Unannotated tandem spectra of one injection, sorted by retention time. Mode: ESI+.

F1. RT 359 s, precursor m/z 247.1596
large (10-100%): [124.0624; 125.0616; 148.0647; 176.0997; 221.1289]
small (0-10%): [112.9642; 124.8957; 132.9821; 165.0908; 166.0781; 179.0177; 179.0447; 189.1066; 203.1272; 225.9564; 231.1336; 231.1977; 243.1098]

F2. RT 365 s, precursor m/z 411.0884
large (10-100%): [411.0886]
small (0-10%): [109.0731; 130.9802; 134.9788; 155.0482; 183.0784; 223.0192; 230.0253; 230.8293; 265.2095; 268.9050; 313.2606; 330.9226; 331.1653; 350.8174; 367.9807; 393.2888; 402.8350]

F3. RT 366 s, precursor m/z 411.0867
large (10-100%): [411.0861]
small (0-10%): [124.9640; 178.8715; 207.0995; 246.9956; 279.8449; 283.0789; 292.8846; 325.1512; 346.9223; 359.9995; 371.1650; 371.2025; 385.3087; 385.8368; 397.0743; 407.0093; 409.2961]

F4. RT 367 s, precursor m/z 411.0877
large (10-100%): [139.0887; 187.1239; 299.2215; 371.0849; 409.1707; 411.0831]
small (0-10%): [137.0343; 191.0538; 208.8756; 248.3097; 254.1023; 258.8607; 263.0461; 281.7852; 283.9689; 295.1839; 313.1608; 374.9863]

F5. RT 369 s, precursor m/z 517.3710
large (10-100%): [80.9144; 115.9342; 116.9593; 197.0214; 197.0467; 232.0309; 234.9146; 254.0291; 263.1146; 316.8464; 345.0877; 345.8915; 382.8568; 428.6745; 436.9365; 500.0919; 515.1412; 517.3683]

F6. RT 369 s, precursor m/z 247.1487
large (10-100%): [124.0620; 203.1236; 206.1229]
small (0-10%): [79.8940; 107.0325; 125.0634; 130.8636; 141.0053; 148.0685; 148.9892; 166.0860; 176.1091; 185.1077; 188.0029; 189.0947; 207.1271; 209.0592; 212.1260]

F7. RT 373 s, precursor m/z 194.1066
large (10-100%): [84.9307; 97.9639; 107.0240; 109.0740; 115.0230; 116.8544; 121.9973; 135.0218; 138.9823; 151.9249; 152.9072; 156.9948; 166.8433; 170.9388; 188.9301]

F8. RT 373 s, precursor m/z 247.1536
large (10-100%): [124.0613; 185.1066; 212.1337; 247.1541]
small (0-10%): [84.9301; 100.9439; 106.0588; 113.0372; 125.0608; 148.0578; 152.8629; 165.0920; 176.0166; 189.0909; 200.9669; 204.8678; 206.1208; 226.0838]

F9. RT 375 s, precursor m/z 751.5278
large (10-100%): [85.0382; 129.0260; 196.0204; 196.8590; 254.9871; 299.8729; 392.9585; 406.0456; 449.2922; 507.0232; 572.0349; 647.7836; 651.1836; 691.1700; 732.9634; 749.0770; 749.5092; 751.5203]

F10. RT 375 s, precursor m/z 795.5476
large (10-100%): [229.9818; 308.2305; 314.9312; 341.1445; 356.7997; 381.9622; 385.2401; 409.2076; 452.8265; 522.8144; 561.2958; 602.9105; 618.9469; 628.9086; 677.4835; 719.4371; 750.0179; 795.5435]

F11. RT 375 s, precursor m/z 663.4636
large (10-100%): [474.7268; 502.8060; 551.0769; 629.3962; 663.4675]
small (0-10%): [120.9674; 123.0133; 255.0925; 336.9867; 421.6603; 538.1529; 542.0613; 547.7695; 562.9741; 614.4511; 620.9623; 621.1465; 634.5012]

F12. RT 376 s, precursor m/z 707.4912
large (10-100%): [319.1490; 323.2469; 343.1367; 367.2870; 437.1396; 437.1794; 451.8453; 496.7412; 558.9058; 562.5843; 584.7084; 613.6886; 622.9743; 624.9863; 644.0157; 657.0132; 661.6310; 705.5181]

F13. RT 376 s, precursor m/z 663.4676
large (10-100%): [90.9633; 178.0795; 200.9857; 211.8443; 236.8952; 347.8895; 370.0458; 426.8512; 450.7503; 535.5559; 554.7606; 571.0552; 587.2360; 613.1787; 624.8987; 661.0841; 661.4587; 663.4688]

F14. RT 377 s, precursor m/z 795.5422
large (10-100%): [795.5477]
small (0-10%): [80.9165; 89.0315; 283.0726; 300.2795; 321.9375; 366.8838; 435.8752; 445.0103; 451.1573; 464.9826; 500.8648; 632.8306; 647.9536; 705.0411; 732.9863; 749.5075; 761.4108]

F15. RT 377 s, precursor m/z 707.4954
large (10-100%): [705.4719; 707.4933]
small (0-10%): [250.9215; 315.3369; 326.8141; 350.9250; 363.0023; 441.0150; 484.8465; 546.9546; 555.2610; 592.4151; 597.5820; 608.2074; 610.7653; 626.0038; 627.2463; 644.0128]

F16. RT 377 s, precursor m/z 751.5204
large (10-100%): [749.4930; 751.5193]
small (0-10%): [89.0310; 125.0353; 173.0140; 293.2263; 296.8243; 313.1799; 404.9645; 458.0759; 514.8228; 564.0024; 593.6789; 603.0285; 603.1841; 622.2923; 712.1105; 749.8525]

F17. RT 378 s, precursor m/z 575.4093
large (10-100%): [196.1482; 323.2090; 325.1166; 352.8478; 391.1628; 458.1749; 573.4022; 575.4125]
small (0-10%): [80.9197; 123.0592; 161.0459; 176.9323; 267.1201; 301.7133; 340.7789; 386.7814; 490.7816; 506.0741]

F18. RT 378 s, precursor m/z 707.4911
large (10-100%): [644.0106; 707.4921]
small (0-10%): [82.9138; 117.9341; 151.0569; 221.0959; 358.8929; 366.1956; 465.9437; 483.9557; 596.7617; 602.0276; 603.9927; 626.6868; 636.9247; 646.9931; 654.9534; 666.9958]

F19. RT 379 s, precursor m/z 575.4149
large (10-100%): [541.3455; 541.8467; 573.4045; 575.4130]
small (0-10%): [89.0323; 144.0250; 161.0078; 171.0361; 176.0740; 181.1012; 188.0812; 221.8830; 259.0703; 307.1723; 442.4984; 525.0194; 539.0289; 564.2188]

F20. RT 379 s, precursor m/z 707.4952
large (10-100%): [707.4935]
small (0-10%): [82.9133; 129.9999; 157.0641; 185.9469; 189.0328; 220.9124; 254.8844; 318.2010; 333.1979; 413.2228; 462.1554; 539.1443; 594.7792; 618.0490; 625.7076; 649.4321; 705.9805]

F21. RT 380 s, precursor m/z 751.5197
large (10-100%): [751.5171]
small (0-10%): [132.9656; 135.0575; 177.0380; 293.1595; 294.8900; 315.1306; 342.1492; 374.9727; 393.1594; 404.8766; 459.2105; 485.3152; 504.7024; 508.0773; 602.9601; 655.3897; 704.9561]

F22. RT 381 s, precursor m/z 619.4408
large (10-100%): [227.9097; 228.8935; 229.9043; 243.9246; 267.9273; 269.9241; 274.9187; 289.9308; 331.9412; 351.9532; 393.9628; 413.9666; 455.9855; 475.9887; 477.9820; 540.0018; 558.0191; 619.4381]

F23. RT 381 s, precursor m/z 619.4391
large (10-100%): [229.9056; 351.9500; 393.9636; 475.9910; 540.0042; 558.0172; 619.4380]
small (0-10%): [186.9445; 225.9145; 227.9097; 228.8948; 248.9010; 267.9286; 287.9364; 289.9303; 331.9420; 413.9688; 477.9872]

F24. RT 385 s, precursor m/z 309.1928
large (10-100%): [111.0161; 181.0624; 309.1911]
small (0-10%): [113.0333; 132.9659; 133.0758; 183.9362; 184.9517; 193.0844; 193.9072; 198.9441; 214.9435; 215.2033; 221.1345; 222.9298; 222.9554; 224.8835; 253.1317]

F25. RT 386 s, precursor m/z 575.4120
large (10-100%): [575.4117]
small (0-10%): [109.0724; 125.0407; 156.9928; 183.1974; 219.8802; 241.0327; 246.8349; 259.9310; 345.8866; 375.1984; 446.9222; 473.0818; 513.3318; 517.8716; 532.8398; 547.3002; 568.5605]

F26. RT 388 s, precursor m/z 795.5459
large (10-100%): [795.5466]
small (0-10%): [124.0564; 183.0441; 253.1232; 286.0247; 295.0966; 315.8320; 379.1866; 393.2356; 408.2472; 509.0197; 516.8693; 648.6745; 709.5057; 713.2678; 764.9751; 769.8494; 791.5822]

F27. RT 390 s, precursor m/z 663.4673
large (10-100%): [663.4684]
small (0-10%): [148.9223; 184.0529; 206.9883; 322.1649; 359.2375; 373.0060; 450.1944; 542.7012; 573.4351; 605.3390; 617.3395; 621.9923; 622.0612; 642.1192; 642.5139; 661.2537; 661.4637]

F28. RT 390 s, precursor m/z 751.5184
large (10-100%): [751.5204]
small (0-10%): [88.0181; 140.9902; 161.9595; 201.1453; 245.1322; 277.9981; 298.9508; 345.9241; 380.8621; 442.9492; 458.2422; 648.9417; 663.4521; 664.0085; 690.0373; 702.1325; 705.5114]

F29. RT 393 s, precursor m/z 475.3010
large (10-100%): [114.9278; 307.8954; 364.1775; 475.2999]
small (0-10%): [119.0165; 223.8930; 262.9071; 282.9306; 316.8738; 340.9536; 373.2481; 385.0880; 394.9345; 395.1497; 419.0465; 426.7231; 437.2239; 452.1508]

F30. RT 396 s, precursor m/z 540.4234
large (10-100%): [212.0374; 283.2525; 329.3499; 337.8021; 340.3134; 455.0206; 540.4258]
small (0-10%): [123.0946; 154.0371; 227.0574; 307.1588; 404.0823; 422.3857; 439.7721; 457.9924; 497.2758; 519.6975; 522.9974]

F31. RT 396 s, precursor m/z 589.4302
large (10-100%): [146.0490; 174.9860; 195.0854; 205.0018; 221.0981; 296.7877; 311.9012; 410.9642; 419.1909; 422.7323; 450.9355; 453.2108; 488.1777; 495.1114; 499.2778; 512.1325; 517.0052; 526.1279]

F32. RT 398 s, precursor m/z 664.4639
large (10-100%): [664.4721]
small (0-10%): [80.9170; 136.0398; 164.0578; 179.0480; 237.1424; 257.1272; 257.8207; 281.1215; 284.0784; 307.1004; 500.3897; 548.1415; 569.1568; 604.7805; 619.1160; 632.0244; 662.3647]

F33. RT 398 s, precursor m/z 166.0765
large (10-100%): [84.9298; 124.0605; 125.9620; 143.9736]
small (0-10%): [129.8992; 130.9762]

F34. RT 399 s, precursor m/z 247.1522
large (10-100%): [124.0611; 185.1121; 247.1522]
small (0-10%): [80.9623; 101.0434; 107.0313; 174.8549; 176.1155; 189.0070; 191.1195; 195.0519; 197.8518; 203.1216; 206.1183; 206.8701; 210.1412; 212.1252; 229.0981]

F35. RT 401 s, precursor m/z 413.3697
large (10-100%): [119.0609; 131.0599; 161.1087; 173.0705; 201.1458; 205.0690; 222.8895; 239.0418; 272.0748; 331.2922; 350.8569; 353.1801; 353.2632; 371.1525; 394.2552; 395.3596; 396.4612; 413.3711]

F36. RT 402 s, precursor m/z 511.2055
large (10-100%): [327.1918; 448.5164; 511.2068]
small (0-10%): [133.0763; 188.9049; 221.1329; 231.0321; 239.0081; 287.3188; 307.0910; 350.7342; 384.9698; 401.4957; 421.0172; 470.1516; 508.2425; 508.4156; 509.2326]

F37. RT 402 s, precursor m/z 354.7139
large (10-100%): [76.9726; 107.9398; 111.0360; 113.0493; 161.0723; 179.0832; 197.9701; 213.1318; 227.0392; 238.8796; 252.9142; 287.1584; 295.2679; 301.1125; 302.9953; 314.2839; 331.2963; 353.1389]

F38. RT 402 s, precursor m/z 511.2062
large (10-100%): [157.0620; 181.0705; 264.9438; 277.0716; 291.8898; 322.2264; 324.1403; 373.2481; 406.8540; 409.8966; 434.0374; 467.8163; 511.2008]
small (0-10%): [90.9478; 175.0743; 337.1877; 420.9569; 474.1023]

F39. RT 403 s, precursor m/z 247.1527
large (10-100%): [124.0618; 125.0616; 247.1501]
small (0-10%): [130.9785; 135.0544; 139.0193; 148.0636; 165.0936; 176.1036; 185.1067; 186.0985; 194.1159; 203.1265; 206.1184; 212.1266; 221.1327; 222.8827; 240.0966]

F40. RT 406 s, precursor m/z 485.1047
large (10-100%): [114.0349; 120.0028; 161.0889; 187.0926; 197.0372; 197.0526; 212.9247; 253.0909; 255.1042; 324.8657; 371.1525; 395.8726; 408.8499; 409.2900; 417.8334; 457.7004; 482.3045; 485.1111]

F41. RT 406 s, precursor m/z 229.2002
large (10-100%): [89.0309; 93.0418; 103.0467; 145.0991; 148.0634; 149.1083; 149.9164; 191.1533; 201.1679; 211.1518; 229.2006]
small (0-10%): [109.0745; 118.9377; 119.0571; 127.9838; 182.1012; 193.1339; 227.0823]

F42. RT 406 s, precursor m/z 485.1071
large (10-100%): [133.0762; 355.1459; 383.1592; 469.4048; 485.1104]
small (0-10%): [100.0208; 179.1071; 204.8614; 216.8446; 244.9108; 265.2456; 308.9778; 310.7510; 318.8705; 342.7901; 365.3338; 439.0484; 466.3853]

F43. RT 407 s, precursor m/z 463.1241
large (10-100%): [167.0364; 190.9847; 207.0136; 208.0177; 223.0483; 224.0524; 225.0294; 226.0244; 249.9730; 265.0041; 281.0389; 282.0403; 283.0179; 297.0757; 298.0705; 299.0476; 355.0624; 371.0964]

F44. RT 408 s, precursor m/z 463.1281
large (10-100%): [149.0201; 167.0363; 207.0129; 208.0140; 223.0461; 224.0482; 225.0267; 248.9719; 265.0035; 266.9878; 281.0419; 283.0374; 284.9995; 297.0726; 299.0567; 355.0650; 371.0926; 372.0992]

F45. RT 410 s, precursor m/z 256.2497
large (10-100%): [101.0318; 221.1359; 256.2495]
small (0-10%): [85.0699; 109.0731; 122.0475; 144.1148; 152.9762; 182.0771; 209.1004; 211.0813; 245.0139]

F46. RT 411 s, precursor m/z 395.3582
large (10-100%): [83.0541; 115.9335; 128.0349; 142.9769; 145.0780; 160.0938; 161.1106; 174.0552; 185.1215; 204.9821; 241.1850; 255.2208; 271.1514; 277.8310; 281.1260; 342.0387; 359.1339; 395.3635]

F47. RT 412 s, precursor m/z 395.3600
large (10-100%): [145.0788; 147.0948; 159.0952; 395.3596]
small (0-10%): [81.0422; 83.0532; 95.0576; 105.0411; 109.0737; 111.0901; 133.0809; 134.0790; 157.0835; 187.1292; 199.1314; 255.1923; 256.2037; 329.3154]

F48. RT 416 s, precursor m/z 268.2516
large (10-100%): [268.2494]
small (0-10%): [81.0009; 90.9455; 102.0657; 113.0519; 151.0904; 151.1257; 161.1115; 194.1109; 194.9122; 205.8658; 208.1047; 211.0675; 212.0463; 212.1097; 232.1545; 249.1315; 251.1813]

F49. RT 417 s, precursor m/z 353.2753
large (10-100%): [76.9737; 77.9743; 80.9159; 101.0151; 132.0156; 142.0783; 145.0914; 149.1086; 155.0513; 158.9791; 250.8964; 251.1458; 258.2184; 295.2673; 313.2761; 331.2924; 338.3396; 351.1745]

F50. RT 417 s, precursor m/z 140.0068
large (10-100%): [140.0072]
small (0-10%): [97.9661; 114.0700; 128.9400]

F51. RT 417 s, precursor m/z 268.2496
large (10-100%): [100.9458; 212.1264; 225.9660; 255.9966; 268.2523]
small (0-10%): [88.0467; 115.0207; 116.0840; 154.0966; 203.1199; 207.1989; 221.1716; 227.1493; 233.0576; 233.1111; 250.9961; 251.1159; 261.1006]

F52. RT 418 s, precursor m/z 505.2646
large (10-100%): [124.0855; 136.0278; 138.0262; 498.8510; 505.2627]
small (0-10%): [138.1047; 167.9395; 177.0760; 219.8587; 232.8987; 367.0064; 371.1560; 387.0509; 413.1370; 424.1698; 442.1862; 464.0853; 503.2665]

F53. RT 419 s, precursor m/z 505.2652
large (10-100%): [115.0299; 123.0911; 124.0895; 136.0299; 138.0314; 157.0000; 169.0673; 172.0590; 258.9482; 281.9109; 282.0845; 331.2052; 358.1607; 407.9458; 444.1929; 458.0176; 484.9971; 505.2659]

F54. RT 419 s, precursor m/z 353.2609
large (10-100%): [80.9165; 107.0299; 117.9768; 123.0918; 155.1580; 164.0589; 178.9911; 183.8298; 200.9995; 238.2396; 246.0901; 275.2549; 288.8847; 325.1949; 328.1739; 331.2911; 332.3010; 353.2564]

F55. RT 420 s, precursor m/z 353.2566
large (10-100%): [93.0071; 93.0408; 107.9387; 112.0541; 113.0582; 127.0753; 132.0758; 171.0844; 227.0751; 269.2185; 280.2549; 297.1284; 313.2790; 328.9821; 331.2911; 332.2987; 351.1702; 353.2610]

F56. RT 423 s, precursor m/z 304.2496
large (10-100%): [229.8359; 304.2485]
small (0-10%): [80.9187; 131.0600; 139.0538; 179.9896; 191.1263; 197.1027; 211.0709; 220.9189; 228.2896; 231.1947; 236.0890; 259.0841; 281.0373; 301.9958]

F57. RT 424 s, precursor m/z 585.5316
large (10-100%): [304.2543; 305.2539]
small (0-10%): [150.9833; 154.9384; 191.0119; 223.0522; 228.1181; 238.9756; 270.9812; 277.1296; 310.1215; 336.8789; 368.9749; 415.1964; 443.3852; 532.2286; 536.9755; 583.3893]

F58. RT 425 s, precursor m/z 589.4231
large (10-100%): [151.0871; 411.3544; 413.3949; 589.4247]
small (0-10%): [123.0126; 135.0923; 222.2178; 226.9090; 243.0395; 300.9788; 304.2630; 305.1632; 359.4261; 364.9822; 378.7975; 547.2590; 572.3075; 587.4042]

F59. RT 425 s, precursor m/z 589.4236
large (10-100%): [379.1916; 411.3497; 589.4318]
small (0-10%): [83.0520; 128.9326; 159.0404; 197.0560; 298.7937; 320.8139; 324.9579; 332.1942; 340.1671; 353.1529; 355.1103; 386.8462; 409.1348; 412.3564; 584.8456]

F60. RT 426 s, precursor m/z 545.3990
large (10-100%): [135.0959; 295.1338; 543.0844; 545.4034]
small (0-10%): [141.1093; 205.1388; 214.9749; 256.8930; 302.9124; 325.0050; 325.1935; 331.1558; 399.0800; 425.2454; 428.8363; 492.3262; 528.7816; 529.3839]

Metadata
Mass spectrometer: maXis
Study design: Evaluation of a fecal sampling kit by LC-MS, comparing swab storage solutions of 95% versus 100% ethanol. Kit components (swabs, solutions) and solvents were run as blanks alongside human fecal swab samples.
Run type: blank
Study: 20200205 FecalKit LCMS Evaluation
